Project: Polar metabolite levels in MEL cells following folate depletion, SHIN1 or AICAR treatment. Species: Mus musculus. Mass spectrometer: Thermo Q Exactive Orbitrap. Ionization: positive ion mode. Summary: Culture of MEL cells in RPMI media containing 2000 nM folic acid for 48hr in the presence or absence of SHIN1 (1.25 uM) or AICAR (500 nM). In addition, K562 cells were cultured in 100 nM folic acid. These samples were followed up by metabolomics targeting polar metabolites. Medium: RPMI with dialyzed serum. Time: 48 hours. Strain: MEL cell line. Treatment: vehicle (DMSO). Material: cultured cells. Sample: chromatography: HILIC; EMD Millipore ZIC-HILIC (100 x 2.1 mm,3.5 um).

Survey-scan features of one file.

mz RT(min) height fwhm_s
294.082 8.57 5.5e5 31
209.077 8.57 5.3e5 27
265.103 8.57 5.1e5 13
144.029 8.57 4.5e5 27
176.056 8.57 4.4e5 18
398.094 8.57 4.3e5 14
363.121 8.57 4.3e5 10
164.056 8.57 4.0e5 25
308.091 8.57 3.6e5 18
338.051 8.57 3.4e5 5
324.093 8.57 3.3e5 20
412.049 8.57 2.9e5 10
312.038 8.57 2.8e5 8
290.056 8.57 2.8e5 8
265.112 8.57 2.7e5 22
177.051 8.57 2.6e5 23
340.048 8.57 2.6e5 5
212.106 8.57 2.6e5 9
152.072 8.57 2.4e5 23
223.093 8.57 2.3e5 16
275.040 8.57 2.3e5 8
225.091 8.57 2.1e5 9
313.034 8.59 1.1e6 7
291.052 8.59 1.1e6 9
342.080 8.59 6.3e5 14
263.000 8.59 3.7e5 9
354.084 8.59 3.0e5 10
230.027 8.61 1.9e6 9
232.043 8.61 1.7e6 14
201.087 8.61 1.6e6 16
234.061 8.61 1.5e6 14
238.092 8.61 1.3e6 14
214.032 8.61 1.1e6 14
231.098 8.61 1.0e6 20
194.103 8.61 9.7e5 30
129.018 8.61 8.4e5 14
203.053 8.61 5.3e5 9
215.017 8.61 5.0e5 9
256.043 8.61 5.0e5 8
166.091 8.61 4.0e5 14
250.051 8.61 3.7e5 11
153.066 8.61 3.6e5 16
212.056 8.61 3.5e5 11
189.985 8.61 3.2e5 11
236.113 8.61 3.0e5 14
322.107 8.61 3.0e5 8
258.060 8.61 2.7e5 18
318.081 8.61 2.7e5 14
329.008 8.61 2.6e5 9
244.043 8.61 2.4e5 11
299.038 8.63 5.2e5 10
208.082 8.65 9.0e5 25
314.085 8.65 7.7e5 8
244.093 8.65 7.5e5 11
230.114 8.65 7.3e5 14
184.108 8.65 4.8e5 18
191.103 8.65 4.6e5 11
260.172 8.65 4.5e5 13
230.077 8.65 3.9e5 11
220.095 8.65 3.3e5 14
251.051 8.65 2.6e5 8
125.071 8.65 2.6e5 18
84.045 8.65 2.5e5 48
329.146 8.65 2.4e5 19
158.154 8.65 2.2e5 18
167.007 8.65 2.2e5 9
375.199 8.67 2.4e5 16
74.060 8.69 1.6e6 11
107.066 8.69 1.5e6 14
275.088 8.69 1.4e6 31
159.040 8.69 1.4e6 14
78.067 8.69 1.1e6 14
172.061 8.69 9.4e5 14
274.092 8.69 7.3e5 11
401.215 8.69 7.3e5 19
268.104 8.69 4.5e5 26
297.070 8.69 4.4e5 10
360.141 8.69 3.4e5 17
402.145 8.69 3.1e5 9
311.109 8.69 2.9e5 7
138.600 8.69 2.8e5 9
207.098 8.69 2.7e5 18
90.092 8.69 2.4e5 11
218.114 8.73 8.3e5 16
124.073 8.73 4.6e5 11
216.581 8.73 3.1e5 14
241.035 8.73 2.5e5 16
231.048 8.73 2.4e5 11
258.221 8.73 2.3e5 3
432.155 8.74 9.7e5 10
110.072 8.76 1.4e6 11
332.147 8.76 5.5e5 12
164.085 8.76 4.6e5 11
241.023 8.76 3.4e5 9
253.148 8.76 2.1e5 18
373.209 8.78 3.2e5 13
129.066 8.80 1.3e6 9
118.079 8.80 1.2e6 14
251.125 8.80 1.1e6 10
167.045 8.80 8.8e5 18
258.072 8.80 4.5e5 8
318.078 8.80 2.7e5 22
316.066 8.80 2.7e5 23
282.096 8.80 2.1e5 16
258.080 8.84 6.6e5 19
132.060 8.84 6.4e5 11
307.040 8.84 5.4e5 7
343.153 8.84 3.2e5 23
310.113 8.84 3.0e5 9
352.088 8.84 2.8e5 6
123.041 8.88 8.9e5 135
86.096 8.88 7.2e5 11
71.073 8.88 5.5e5 14
401.137 8.88 5.4e5 14
617.176 8.88 5.1e5 9
468.155 8.88 3.8e5 10
305.084 8.88 3.5e5 9
186.059 8.88 3.3e5 16
221.019 8.88 2.9e5 9
277.084 8.88 2.2e5 11
364.080 8.90 2.5e5 16
258.002 8.91 1.9e6 9
537.196 8.91 1.5e6 10
698.267 8.91 1.1e6 11
258.076 8.91 1.1e6 7
258.141 8.91 1.1e6 9
258.150 8.91 1.1e6 7
258.068 8.91 9.5e5 3
258.157 8.91 6.2e5 11
523.200 8.91 5.1e5 9
133.063 8.91 5.0e5 16
269.095 8.91 4.9e5 12
270.111 8.91 3.8e5 5
666.133 8.91 3.2e5 18
294.109 8.91 2.7e5 11
446.160 8.91 2.7e5 19
384.066 8.91 2.4e5 5
283.110 8.93 1.6e6 14
261.172 8.93 6.6e5 18
296.098 8.93 5.9e5 14
281.096 8.95 1.5e6 19
132.061 8.95 1.1e6 14
261.605 8.95 1.1e6 11
432.144 8.95 9.9e5 8
397.154 8.95 8.5e5 10
469.199 8.95 6.0e5 15
166.063 8.95 5.0e5 16
344.074 8.95 5.0e5 8
337.091 8.95 4.8e5 23
132.106 8.95 3.9e5 16
321.107 8.95 2.3e5 10
261.180 8.97 4.6e5 18
258.084 8.99 1.1e6 14
105.111 8.99 4.4e5 18
386.169 8.99 3.4e5 9
380.112 9.03 9.2e5 9
275.088 9.03 7.6e5 14
159.077 9.03 5.7e5 18
258.145 9.03 5.2e5 14
258.152 9.03 3.1e5 9
333.086 9.05 9.7e5 48
440.061 9.05 3.6e5 20
193.083 9.07 6.3e5 11
173.056 9.07 5.2e5 14
155.045 9.07 4.3e5 9
308.108 9.07 4.2e5 5
153.053 9.07 3.9e5 11
83.060 9.07 2.9e5 18
309.130 9.07 2.5e5 6
328.187 9.07 2.5e5 8
218.114 9.07 2.3e5 11
405.209 9.08 4.1e5 15
414.065 9.08 2.7e5 8
119.045 9.10 1.8e6 14
277.103 9.10 1.0e6 8
376.129 9.10 6.3e5 11
240.072 9.10 3.3e5 9
334.124 9.10 2.5e5 8
189.051 9.10 2.4e5 11
329.146 9.14 1.5e6 15
201.051 9.14 5.5e5 18
143.046 9.14 3.6e5 11
154.101 9.18 1.1e6 14
223.048 9.18 7.3e5 11
234.077 9.18 5.2e5 16
125.071 9.18 4.4e5 16
154.045 9.18 3.2e5 52
168.069 9.18 3.2e5 14
74.060 9.18 3.1e5 41
426.048 9.18 2.8e5 8
320.061 9.18 2.1e5 8
760.584 9.18 2.1e5 21
320.091 9.22 1.2e6 16
197.092 9.22 5.0e5 39
151.048 9.22 5.0e5 11
191.041 9.22 4.3e5 9
147.125 9.22 4.1e5 14
374.131 9.22 3.4e5 6
185.033 9.22 3.3e5 11
189.124 9.22 3.3e5 14
